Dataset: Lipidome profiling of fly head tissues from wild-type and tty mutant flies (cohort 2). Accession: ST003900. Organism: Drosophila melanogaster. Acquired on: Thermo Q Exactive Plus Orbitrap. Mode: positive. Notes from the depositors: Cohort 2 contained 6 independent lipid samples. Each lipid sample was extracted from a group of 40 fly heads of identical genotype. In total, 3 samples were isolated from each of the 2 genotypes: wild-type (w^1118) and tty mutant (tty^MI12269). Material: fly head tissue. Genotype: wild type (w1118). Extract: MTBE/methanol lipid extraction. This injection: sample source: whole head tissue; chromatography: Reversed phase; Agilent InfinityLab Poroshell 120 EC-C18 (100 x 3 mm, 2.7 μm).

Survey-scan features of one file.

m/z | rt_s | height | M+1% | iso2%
349.180 | 516 | 1.6e5 | - | -
409.234 | 517 | 7.9e5 | - | -
570.420 | 517 | 7.4e5 | 33 | -
449.286 | 517 | 4.9e5 | - | -
623.415 | 517 | 3.5e5 | - | -
501.302 | 517 | 2.8e5 | - | -
457.276 | 517 | 2.7e5 | - | -
571.344 | 517 | 2.5e5 | - | -
566.389 | 517 | 2.0e5 | - | -
722.503 | 517 | 1.5e5 | - | -
473.308 | 517 | 1.4e5 | - | -
420.270 | 517 | 1.4e5 | - | -
521.244 | 517 | 1.3e5 | - | -
444.331 | 517 | 8.6e5 | 26 | -
419.274 | 517 | 2.9e5 | - | -
735.485 | 517 | 1.1e5 | - | -
344.225 | 518 | 1.3e5 | - | -
468.352 | 518 | 1.2e5 | - | -
319.224 | 518 | 4.1e5 | - | -
473.265 | 518 | 2.4e5 | - | -
321.203 | 518 | 2.1e5 | - | -
526.313 | 519 | 3.8e5 | 52 | -
481.276 | 519 | 1.7e5 | - | -
336.261 | 519 | 1.3e5 | - | -
524.229 | 519 | 1.2e5 | - | -
526.394 | 519 | 8.7e5 | 28 | -
687.507 | 519 | 6.8e5 | 19 | -
556.441 | 519 | 6.0e5 | 32 | -
400.305 | 519 | 4.2e5 | - | -
492.280 | 519 | 3.1e5 | - | -
531.349 | 519 | 2.8e5 | - | -
429.281 | 519 | 2.7e5 | - | -
579.389 | 519 | 2.3e5 | - | -
513.419 | 519 | 1.7e5 | - | -
691.459 | 519 | 1.4e5 | - | -
947.535 | 519 | 1.2e5 | - | -
575.308 | 519 | 1.2e5 | - | -
408.250 | 520 | 1.9e5 | - | -
452.321 | 521 | 2.0e5 | - | -
595.284 | 521 | 8.1e5 | 29 | -
